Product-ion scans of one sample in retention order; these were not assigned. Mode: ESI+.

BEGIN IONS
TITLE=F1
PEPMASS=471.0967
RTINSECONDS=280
135.013 43
172.161 42
178.044 45
181.125 40
186.986 40
225.047 67
235.127 45
241.853 43
244.125 92
244.162 218
246.141 43
247.041 999
248.044 186
258.881 53
265.052 43
275.143 42
280.068 50
294.206 41
295.004 42
303.202 40
325.249 45
338.141 46
339.218 53
390.881 40
402.177 43
414.840 46
428.835 60
466.858 41
END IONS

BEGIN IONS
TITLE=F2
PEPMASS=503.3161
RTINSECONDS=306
159.061 28
173.794 20
186.084 24
208.237 23
229.151 31
242.147 120
243.149 58
244.164 999
245.166 264
246.171 50
258.143 190
260.159 741
261.160 158
262.170 39
276.151 33
285.113 31
299.907 26
305.083 29
321.207 29
339.217 56
340.213 26
348.085 21
410.859 28
END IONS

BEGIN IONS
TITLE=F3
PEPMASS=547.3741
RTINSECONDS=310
120.076 47
126.971 45
159.031 52
223.149 86
251.143 61
260.155 104
261.159 59
286.177 117
287.194 51
288.278 71
289.188 67
298.197 43
303.199 47
347.903 46
352.872 52
368.787 48
381.104 45
407.293 56
411.226 47
429.849 50
436.111 45
466.102 44
485.793 47
490.103 47
529.371 78
530.360 62
530.910 45
547.373 999
END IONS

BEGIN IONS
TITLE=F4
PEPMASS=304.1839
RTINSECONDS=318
103.048 171
146.058 369
156.077 202
159.065 423
160.065 188
162.049 144
172.079 132
174.050 190
175.059 477
176.067 309
184.070 299
185.095 144
186.050 289
188.077 142
189.061 151
198.082 196
199.060 202
199.088 136
201.073 159
212.965 134
218.977 138
224.892 134
233.006 145
245.203 134
284.160 204
286.173 999
287.178 210
304.182 431
END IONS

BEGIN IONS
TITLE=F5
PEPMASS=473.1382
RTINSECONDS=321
52.991 30
128.015 29
149.039 32
158.963 29
182.050 36
207.107 30
267.099 30
272.132 33
276.124 59
292.972 31
304.162 42
312.889 38
343.882 35
357.861 31
388.791 31
390.995 32
397.836 36
409.165 999
410.170 221
411.171 35
414.844 50
417.078 48
427.185 33
443.143 32
446.860 36
449.163 33
461.142 29
473.137 724
END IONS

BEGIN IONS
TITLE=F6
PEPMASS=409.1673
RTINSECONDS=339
159.073 60
186.782 53
215.994 55
232.931 59
245.108 52
253.059 76
260.156 69
268.170 54
274.890 55
284.261 56
288.769 61
296.856 52
306.097 55
306.888 56
309.118 67
316.838 65
321.204 226
321.914 53
322.302 73
330.030 60
330.157 52
332.231 54
339.213 449
355.153 56
357.223 61
370.911 66
380.960 64
409.168 999
END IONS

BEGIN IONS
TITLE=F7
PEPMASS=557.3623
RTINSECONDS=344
173.075 42
268.190 23
270.178 694
271.183 191
272.195 601
273.198 107
274.177 28
284.190 31
285.198 27
286.174 999
287.178 283
288.190 249
289.193 44
300.191 53
END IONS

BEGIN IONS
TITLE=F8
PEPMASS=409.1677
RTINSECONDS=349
155.033 158
216.998 170
233.993 151
249.053 194
265.901 153
266.866 175
269.024 156
277.998 156
278.084 163
284.160 151
291.051 163
292.098 160
316.844 216
321.202 709
322.203 172
333.022 158
334.848 211
339.210 999
340.212 158
341.162 151
349.166 206
350.876 259
351.877 185
352.868 240
357.222 247
359.247 204
360.284 156
409.163 393
END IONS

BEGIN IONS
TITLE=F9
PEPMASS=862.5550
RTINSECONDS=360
207.809 105
207.938 85
222.981 77
223.819 69
232.065 76
268.137 73
285.195 67
288.190 999
288.910 92
289.195 261
290.202 103
325.059 77
326.157 92
357.210 73
360.666 86
460.852 85
543.296 67
562.820 99
565.750 77
574.312 77
577.099 69
604.754 93
628.212 86
647.724 75
709.222 90
730.633 76
776.271 70
778.684 70
END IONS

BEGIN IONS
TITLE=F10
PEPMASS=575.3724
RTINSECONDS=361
78.096 55
99.988 53
121.978 68
131.169 54
146.915 69
259.169 57
271.119 59
272.193 101
278.349 61
282.162 54
284.191 58
285.200 92
286.175 207
287.183 58
288.189 999
289.188 258
290.196 88
290.899 61
292.172 68
302.188 86
320.065 54
327.167 64
365.840 56
368.986 59
493.256 61
510.078 55
521.820 64
549.070 55
END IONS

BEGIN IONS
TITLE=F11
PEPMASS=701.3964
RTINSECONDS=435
155.137 68
171.061 62
235.804 57
242.287 65
293.128 62
308.175 72
313.178 55
315.092 96
343.001 62
348.130 63
372.064 64
409.283 244
439.970 62
459.218 55
479.330 64
493.133 60
503.239 70
517.078 61
518.241 56
531.263 76
534.399 70
555.344 95
595.472 60
608.139 60
654.688 65
659.263 55
699.396 102
701.395 999
END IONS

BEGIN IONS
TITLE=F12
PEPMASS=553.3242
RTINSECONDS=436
69.980 41
169.042 59
183.168 43
184.079 41
187.051 54
211.124 350
260.157 48
268.190 41
270.172 86
274.731 43
286.166 77
313.091 47
321.190 41
339.107 50
357.179 280
358.187 102
359.186 40
383.193 51
407.267 273
408.267 174
411.199 101
423.199 45
536.308 47
537.333 52
538.362 52
538.873 45
551.357 82
553.324 999
END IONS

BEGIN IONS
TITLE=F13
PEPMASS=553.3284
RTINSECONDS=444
144.865 75
169.042 69
211.124 113
237.139 198
238.141 84
258.150 88
260.157 282
286.177 113
313.091 192
314.093 96
344.373 71
357.187 87
383.196 265
384.203 109
407.268 311
408.279 112
409.278 88
411.199 272
423.196 101
425.213 85
480.257 75
535.318 333
536.324 209
537.005 72
537.336 377
538.343 176
539.129 93
553.325 999
END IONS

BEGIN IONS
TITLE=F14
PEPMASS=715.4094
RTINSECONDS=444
130.055 36
153.122 34
175.131 36
270.956 48
281.084 38
315.100 141
331.101 34
333.109 37
336.873 33
340.292 37
345.038 44
380.013 35
381.107 37
410.807 36
423.299 118
460.809 34
519.256 40
531.268 55
548.208 38
569.353 100
570.343 68
577.568 37
610.742 33
614.907 42
639.886 34
655.106 42
658.041 42
715.413 999
END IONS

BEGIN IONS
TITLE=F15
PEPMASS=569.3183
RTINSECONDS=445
108.094 86
188.070 82
211.048 121
211.122 134
212.049 81
213.119 89
217.105 84
229.060 111
284.164 170
286.179 135
288.192 295
302.112 75
306.195 76
308.985 76
311.203 81
330.370 87
343.845 90
373.762 84
380.843 80
381.251 234
382.268 141
393.232 82
399.191 411
400.193 272
434.286 106
552.326 87
553.326 259
569.316 999
END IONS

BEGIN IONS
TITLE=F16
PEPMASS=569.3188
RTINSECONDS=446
69.897 112
141.971 106
147.054 108
211.054 185
211.125 202
229.064 120
230.924 109
266.908 109
270.175 156
272.185 129
284.163 381
286.170 294
288.182 363
314.132 106
324.142 119
359.186 116
381.247 252
382.275 108
399.189 422
399.257 106
400.191 190
430.253 106
477.851 112
482.008 106
507.818 125
553.334 130
567.357 136
569.317 999
END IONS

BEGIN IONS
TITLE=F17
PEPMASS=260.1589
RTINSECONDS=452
126.105 54
140.923 51
146.059 92
147.063 88
163.001 46
170.960 50
171.093 57
172.099 50
174.048 52
174.997 47
175.058 999
176.063 106
186.051 269
188.065 183
189.074 71
194.954 50
199.909 55
200.062 67
200.920 82
202.076 74
218.932 98
219.098 47
232.984 50
236.944 61
237.076 75
252.947 70
258.142 87
260.160 637
END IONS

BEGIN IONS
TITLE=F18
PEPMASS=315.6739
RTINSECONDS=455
76.989 610
105.031 694
113.006 715
148.035 715
149.054 610
159.061 620
160.182 673
163.051 715
174.962 747
175.063 999
176.069 683
178.867 631
187.024 652
197.176 715
199.075 620
199.097 904
209.078 652
213.069 631
213.101 683
226.087 631
235.981 736
237.116 767
274.180 694
282.877 673
287.102 757
294.957 757
310.708 704
313.738 683
END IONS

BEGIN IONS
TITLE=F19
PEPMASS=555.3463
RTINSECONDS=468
135.119 34
137.130 60
155.137 36
158.958 40
171.059 43
226.946 70
241.056 45
244.166 79
260.163 43
266.147 95
286.172 75
295.188 44
298.207 50
313.091 117
369.240 37
409.276 48
413.211 48
416.287 41
425.213 41
519.314 45
535.327 56
536.320 36
537.338 999
538.342 634
539.344 87
540.342 58
553.336 93
555.350 65
END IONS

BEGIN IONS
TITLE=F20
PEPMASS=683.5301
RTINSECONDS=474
95.087 72
206.984 74
207.125 63
228.080 69
235.969 75
293.319 73
300.903 74
304.276 91
317.714 63
327.221 69
349.218 70
350.144 65
353.259 999
353.360 73
354.262 245
407.861 68
412.873 64
421.172 73
483.218 65
511.395 69
543.176 69
571.009 69
579.141 73
582.103 75
584.813 87
602.116 70
633.327 86
681.410 68
END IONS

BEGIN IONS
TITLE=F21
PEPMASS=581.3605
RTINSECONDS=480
129.055 60
131.055 65
225.050 61
239.159 246
270.176 114
286.177 73
291.228 56
313.094 219
315.110 61
324.205 70
344.724 68
385.211 309
386.220 130
399.906 61
410.851 59
411.211 63
413.953 58
428.831 58
435.298 147
436.306 209
439.226 366
452.244 65
453.236 59
465.242 90
563.348 999
564.355 314
565.360 233
581.354 818
END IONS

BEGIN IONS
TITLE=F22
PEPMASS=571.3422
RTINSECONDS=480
117.150 123
186.049 131
270.179 188
286.175 291
313.089 228
329.088 135
330.094 234
331.092 146
339.110 155
389.851 125
411.196 388
412.199 390
424.203 201
425.224 138
427.184 176
428.198 168
429.203 226
437.213 367
450.235 128
451.226 127
465.248 266
535.319 222
536.327 209
551.358 179
553.333 999
554.341 610
569.362 150
571.349 215
END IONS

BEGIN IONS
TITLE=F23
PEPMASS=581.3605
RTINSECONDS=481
129.833 148
169.051 148
190.028 137
225.053 131
260.830 141
262.890 126
286.175 280
288.187 293
292.166 202
298.217 209
313.093 150
316.152 133
378.820 156
383.197 145
439.229 160
440.234 139
441.238 185
446.864 133
452.132 154
452.220 164
533.765 135
547.310 177
563.350 955
564.359 255
565.364 999
566.362 400
579.358 160
581.358 489
END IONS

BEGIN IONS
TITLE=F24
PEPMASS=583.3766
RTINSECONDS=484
158.054 65
258.139 110
260.161 75
270.182 79
286.172 77
287.024 70
288.183 105
301.089 101
325.228 67
329.117 77
339.056 65
383.196 116
425.255 81
437.229 65
439.227 161
441.244 105
460.455 72
550.637 65
563.346 158
563.793 67
564.351 102
565.366 999
565.432 67
566.369 557
567.370 128
572.802 66
581.358 283
583.377 170
END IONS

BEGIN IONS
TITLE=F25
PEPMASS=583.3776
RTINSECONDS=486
182.047 132
211.930 152
263.746 146
269.016 156
286.174 203
288.199 219
296.194 188
312.871 193
313.931 134
314.201 158
316.237 148
357.868 140
369.142 140
396.239 134
411.199 314
412.204 227
414.218 148
415.963 144
432.083 136
439.221 434
440.229 134
563.346 162
564.322 164
564.364 158
565.366 999
566.373 612
567.378 170
583.374 608
END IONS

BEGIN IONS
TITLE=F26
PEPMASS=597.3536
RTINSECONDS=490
86.901 134
171.056 202
201.078 132
215.092 136
286.176 130
302.094 136
302.168 289
334.399 138
337.662 132
399.190 138
400.183 227
409.282 190
411.221 188
422.033 136
424.206 204
427.215 297
428.223 217
437.217 326
438.222 295
451.236 149
456.231 272
477.244 153
523.275 140
579.344 850
580.343 184
581.334 161
595.414 142
597.349 999
END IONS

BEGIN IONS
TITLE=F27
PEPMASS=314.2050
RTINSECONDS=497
99.857 113
116.963 130
131.080 137
132.037 192
146.058 371
159.064 267
161.109 145
163.054 115
168.077 132
174.053 215
175.057 685
176.062 182
181.061 111
182.969 120
185.060 128
186.051 459
188.067 632
189.076 181
199.057 120
200.067 115
202.077 397
230.912 156
254.245 117
266.141 113
277.868 120
290.990 113
300.903 115
314.204 999
END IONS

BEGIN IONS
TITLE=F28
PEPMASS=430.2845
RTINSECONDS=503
126.094 181
158.958 163
172.067 118
205.120 125
212.078 118
227.093 137
232.087 121
248.130 130
258.216 153
260.050 125
275.186 116
276.167 144
293.166 118
295.134 139
295.194 232
313.197 130
318.036 132
318.158 874
320.158 116
321.230 121
335.214 130
371.102 121
377.234 114
387.236 149
387.436 114
427.332 116
428.294 123
430.282 999
END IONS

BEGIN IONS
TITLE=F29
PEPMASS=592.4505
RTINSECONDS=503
281.137 82
295.188 894
296.188 179
298.308 61
310.164 72
313.198 999
314.204 251
322.063 139
323.062 69
331.209 811
332.219 177
333.198 78
337.090 112
339.064 316
340.079 80
349.219 109
354.099 62
434.194 83
449.208 90
451.192 135
466.213 281
471.304 66
479.226 77
561.331 79
573.466 69
577.379 71
578.333 65
590.353 175
END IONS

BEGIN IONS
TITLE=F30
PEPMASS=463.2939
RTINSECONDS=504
83.941 87
88.973 90
161.092 89
188.075 110
216.138 86
223.070 105
239.046 150
257.251 86
258.254 84
273.026 100
293.037 84
295.190 404
303.229 86
313.197 158
314.197 170
331.204 224
332.211 94
333.150 87
336.165 84
351.170 671
360.246 89
406.031 89
419.153 118
425.128 84
438.124 90
453.134 97
461.332 83
463.295 999
END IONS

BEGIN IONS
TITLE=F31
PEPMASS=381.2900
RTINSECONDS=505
98.019 101
131.000 194
132.048 124
191.184 106
223.087 171
224.093 118
229.093 109
232.975 106
279.139 117
291.187 99
295.188 999
296.321 120
297.180 104
299.172 111
304.367 115
313.196 826
314.203 314
315.233 274
316.240 108
317.206 95
319.901 95
331.206 839
332.212 166
333.243 182
335.236 136
343.237 111
360.245 198
369.223 101
END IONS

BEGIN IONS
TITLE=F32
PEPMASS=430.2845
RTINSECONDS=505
121.061 180
130.067 120
141.027 130
159.076 138
167.092 130
170.932 126
175.060 116
185.084 136
191.049 108
243.971 116
244.094 116
244.129 128
295.180 168
296.123 126
296.989 110
298.805 126
299.703 120
313.194 155
318.160 830
319.164 193
331.204 110
331.238 138
333.890 108
336.884 118
341.243 108
368.207 122
374.239 112
430.282 999
END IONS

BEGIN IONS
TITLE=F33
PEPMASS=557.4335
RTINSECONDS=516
173.071 65
188.100 47
227.957 43
244.820 46
276.157 48
284.204 48
286.176 50
288.909 56
302.171 43
304.176 42
317.122 54
361.266 58
378.181 43
378.279 999
378.783 381
379.289 210
382.293 48
385.422 49
387.796 53
392.846 43
399.294 50
429.969 43
467.185 75
492.841 52
541.481 52
554.356 75
555.340 56
555.396 55
END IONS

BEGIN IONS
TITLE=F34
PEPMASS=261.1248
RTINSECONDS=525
118.062 116
130.039 95
130.062 97
146.060 197
147.067 116
148.066 134
159.062 103
162.055 110
175.059 999
176.064 470
184.076 136
188.062 314
189.069 147
191.096 87
197.006 83
199.069 105
200.114 106
201.914 120
202.092 89
212.913 91
214.096 83
217.913 85
218.930 101
244.947 101
246.107 106
248.936 87
250.237 93
261.125 176
END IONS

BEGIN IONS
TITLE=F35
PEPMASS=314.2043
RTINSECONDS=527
116.048 141
146.057 382
158.893 108
160.073 139
161.122 120
167.027 137
174.052 118
175.059 917
175.147 139
176.058 139
187.057 125
188.068 344
190.076 130
195.140 144
197.900 141
202.082 304
213.072 113
230.926 148
236.865 113
246.847 139
247.109 127
260.940 115
284.127 113
291.001 113
297.130 134
300.203 115
301.085 115
314.205 999
END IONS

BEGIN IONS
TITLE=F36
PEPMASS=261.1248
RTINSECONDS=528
53.068 99
117.066 94
130.063 89
131.067 110
135.080 83
142.980 86
146.053 97
147.063 248
157.048 94
159.071 117
161.044 96
162.055 99
172.069 102
174.053 180
175.059 999
176.061 236
185.079 86
187.051 86
188.067 141
189.064 104
189.085 104
196.934 99
200.917 153
214.116 83
218.928 107
230.933 94
236.945 107
246.126 96
END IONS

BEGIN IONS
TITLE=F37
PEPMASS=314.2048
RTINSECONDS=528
64.012 158
93.125 160
146.066 153
158.933 160
159.073 160
160.031 129
161.074 120
172.070 122
174.054 278
175.059 347
176.062 367
184.069 151
184.103 134
186.047 297
188.071 357
189.079 165
193.089 141
194.907 129
197.087 158
201.979 122
202.077 146
240.167 120
243.840 120
262.868 165
295.182 129
299.139 149
312.192 146
314.205 999
END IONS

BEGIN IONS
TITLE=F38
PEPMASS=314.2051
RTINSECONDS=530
106.067 154
110.971 184
140.996 149
141.025 129
146.054 194
161.989 154
172.075 142
174.050 159
175.061 601
176.069 142
177.076 144
186.049 288
188.065 273
189.076 129
197.828 176
200.071 147
204.864 127
211.048 154
212.014 132
216.097 129
227.084 164
229.093 127
267.106 134
286.122 129
295.203 132
296.219 149
300.089 137
314.203 999
END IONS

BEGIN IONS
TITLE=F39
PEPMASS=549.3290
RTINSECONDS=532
161.051 70
165.054 59
183.064 63
184.065 71
185.075 112
189.046 64
207.060 172
208.064 66
225.070 335
226.082 85
234.082 64
273.164 66
281.125 133
283.179 64
317.295 67
337.231 69
343.211 60
376.435 67
377.189 100
433.244 78
437.204 142
439.221 62
489.311 344
490.314 140
491.321 107
515.104 79
547.258 72
549.330 999
END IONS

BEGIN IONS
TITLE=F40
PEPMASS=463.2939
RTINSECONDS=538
90.973 177
230.973 151
234.133 159
236.884 154
245.985 130
268.995 136
292.921 164
293.251 125
305.888 159
312.193 149
315.876 183
326.704 149
332.862 138
339.205 128
351.167 428
352.184 128
353.175 123
361.266 123
363.827 159
380.327 136
386.246 136
392.834 133
413.249 125
416.961 154
440.288 164
445.318 167
451.426 149
463.291 999
END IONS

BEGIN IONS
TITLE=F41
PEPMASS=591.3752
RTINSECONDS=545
111.115 100
119.085 136
203.100 110
233.121 116
240.919 173
280.904 108
288.195 110
289.164 112
302.164 121
314.206 191
323.218 176
329.247 116
330.862 106
335.240 104
386.293 121
390.849 112
392.865 112
397.218 116
409.312 114
462.793 118
479.248 351
495.410 104
517.295 100
523.389 110
527.406 104
589.194 118
589.367 116
591.375 999
END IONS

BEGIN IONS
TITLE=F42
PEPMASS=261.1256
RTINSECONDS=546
75.066 114
103.028 114
110.055 88
119.115 104
125.993 94
133.126 116
146.058 196
147.062 377
148.072 135
158.059 153
159.066 94
160.063 106
162.046 122
174.053 194
175.059 999
176.059 212
186.084 102
188.067 418
189.069 100
194.909 102
198.085 102
201.109 104
202.078 100
211.079 88
218.922 183
259.095 110
259.179 104
261.125 92
END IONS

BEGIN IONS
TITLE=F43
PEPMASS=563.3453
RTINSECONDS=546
121.018 96
123.112 112
139.104 101
151.074 98
175.068 124
179.066 337
181.037 102
197.074 337
226.951 159
234.158 116
236.114 102
240.097 99
257.098 98
259.151 102
286.170 253
288.199 121
312.274 107
391.199 146
420.988 96
448.252 247
451.221 182
452.220 167
503.328 203
505.348 105
560.379 373
561.310 132
561.382 488
563.345 999
END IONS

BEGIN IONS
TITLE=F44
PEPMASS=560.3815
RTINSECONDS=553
162.123 72
173.071 178
208.128 132
218.109 47
226.955 50
236.123 83
240.912 76
254.129 57
261.157 49
287.168 53
288.915 62
305.169 49
308.895 111
337.154 55
380.843 48
388.235 89
393.271 49
427.769 47
448.254 192
452.256 52
452.825 49
492.329 47
500.361 77
501.368 95
503.325 48
558.372 108
558.428 61
560.381 999
END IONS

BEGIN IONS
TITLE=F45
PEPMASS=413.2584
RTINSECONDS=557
76.960 111
84.924 122
111.113 106
129.949 126
135.114 117
155.003 115
157.986 104
171.002 385
171.150 126
172.006 281
174.022 111
177.031 142
189.010 959
190.014 111
233.042 111
234.298 124
278.917 104
288.130 129
296.109 109
301.134 999
302.134 235
322.872 142
344.214 129
368.210 124
371.289 129
372.866 113
411.331 109
413.257 560
END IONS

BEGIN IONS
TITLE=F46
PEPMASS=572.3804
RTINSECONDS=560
137.912 32
157.088 30
174.120 45
175.103 44
192.129 32
202.116 72
220.130 37
226.943 28
230.110 32
248.121 272
249.128 45
259.179 30
266.133 189
267.135 29
287.179 27
300.889 28
317.169 31
348.131 32
367.955 29
400.237 54
401.247 35
419.426 29
460.256 208
461.253 64
512.364 150
513.366 68
569.414 31
572.381 999
END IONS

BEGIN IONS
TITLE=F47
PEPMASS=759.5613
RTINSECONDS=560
184.073 153
226.950 217
242.922 113
271.175 137
279.156 111
288.921 127
292.863 125
294.161 111
299.879 113
345.966 127
359.688 163
361.127 146
391.273 999
392.277 217
394.843 196
413.267 207
460.233 120
486.319 132
507.068 113
523.835 120
540.347 130
555.872 118
643.010 125
648.752 120
653.788 118
717.483 163
756.484 120
758.031 139
END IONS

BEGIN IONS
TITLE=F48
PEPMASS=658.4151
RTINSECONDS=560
126.103 42
145.059 42
226.946 38
240.917 41
246.135 41
274.144 83
276.157 41
292.149 212
293.149 77
318.146 39
327.268 41
362.144 42
424.521 58
430.811 39
448.304 42
458.191 42
481.248 38
482.322 38
486.270 46
538.379 40
546.288 50
547.298 37
558.323 44
585.111 40
588.417 44
598.401 87
599.406 96
658.416 999
END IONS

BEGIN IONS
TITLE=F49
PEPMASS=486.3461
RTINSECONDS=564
216.916 66
222.082 73
224.913 68
260.153 63
261.001 61
261.969 54
262.098 94
263.099 68
272.100 50
278.907 57
317.093 54
320.902 51
321.116 58
325.870 56
326.200 71
343.285 60
344.886 70
354.104 57
367.325 57
374.154 56
374.222 480
375.222 199
376.219 86
384.813 55
395.052 69
443.206 51
484.255 55
486.348 999
END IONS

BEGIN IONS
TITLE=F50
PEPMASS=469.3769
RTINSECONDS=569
113.871 89
129.980 84
173.086 110
189.163 84
196.041 90
222.023 77
226.946 82
242.913 85
255.242 74
260.156 76
262.913 69
297.174 81
301.193 93
311.322 71
346.943 81
351.302 72
359.247 72
415.306 89
418.791 72
422.426 74
422.798 87
427.235 76
441.244 85
451.269 87
454.741 114
464.540 68
467.359 129
469.375 999
END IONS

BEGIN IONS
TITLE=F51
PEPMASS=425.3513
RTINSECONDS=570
105.031 67
119.980 71
125.022 83
200.917 65
212.802 66
217.139 58
218.930 67
220.932 65
222.129 61
222.904 99
229.160 82
243.760 61
244.882 67
262.890 83
282.179 74
292.006 74
313.875 73
316.049 67
320.855 69
326.344 73
343.171 62
343.838 77
345.829 85
382.223 79
386.008 65
394.238 59
420.706 61
425.350 999
END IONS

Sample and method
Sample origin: Pseudomonas aeruginosa
Mass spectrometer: maXis
Strain: clinical isolate
Extract: crude extract
Method: maXis
Dataset: Pseudomonas aeruginosa clinic isolates crude extraction Dataset
